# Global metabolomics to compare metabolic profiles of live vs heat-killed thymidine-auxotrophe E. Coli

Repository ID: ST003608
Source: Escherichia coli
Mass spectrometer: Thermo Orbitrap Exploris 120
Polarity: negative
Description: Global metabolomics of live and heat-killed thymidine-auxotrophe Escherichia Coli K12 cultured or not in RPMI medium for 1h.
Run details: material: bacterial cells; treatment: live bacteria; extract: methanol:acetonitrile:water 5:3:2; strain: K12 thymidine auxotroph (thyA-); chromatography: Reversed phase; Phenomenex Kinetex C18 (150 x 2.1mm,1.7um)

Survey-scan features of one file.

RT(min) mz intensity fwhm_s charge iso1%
3.69 689.496 2.9e5 16 - -
3.69 453.271 2.5e5 5 - -
3.69 329.288 1.5e5 4 - -
3.69 127.341 1.2e5 2 - -
3.69 689.575 1.1e5 2 - -
3.69 662.477 1.1e5 4 - -
3.69 501.248 8.7e4 2 - -
3.69 700.492 8.5e4 3 - -
3.69 118.927 6.0e5 4 - -
3.69 288.073 2.7e5 3 - -
3.69 641.572 1.5e5 9 1 60
3.69 611.329 1.2e5 5 - -
3.69 443.224 1.1e5 3 - -
3.69 510.343 8.5e4 2 - -
3.69 145.027 7.6e4 2 - -
3.69 242.077 7.4e4 2 - -
3.70 367.271 4.9e5 4 - -
3.70 88.004 3.0e5 2 - -
3.70 554.348 2.8e5 1 2 72
3.70 716.524 2.7e5 5 - -
3.70 178.039 1.4e5 2 - -
3.70 169.016 1.2e5 4 - -
3.70 371.138 1.1e5 3 - -
3.70 593.373 5.8e5 6 - -
3.70 467.287 5.1e5 5 1 28
3.70 132.954 4.3e5 1 - -
3.70 335.021 4.0e5 42 - -
3.70 674.476 3.4e5 4 1 56
3.70 702.508 3.0e5 9 1 48
3.70 365.164 2.8e5 8 - -
3.70 743.543 2.7e5 3 - -
3.70 310.902 2.6e5 1 - -
3.70 172.958 2.5e5 3 - -
3.70 103.040 2.2e5 9 - -
3.70 568.364 2.1e5 2 - -
3.70 467.232 1.7e5 4 - -
3.70 72.993 1.6e5 7 - -
3.70 689.583 1.3e5 4 - -
3.70 521.387 1.3e5 5 - -
3.70 847.646 9.6e4 2 - -
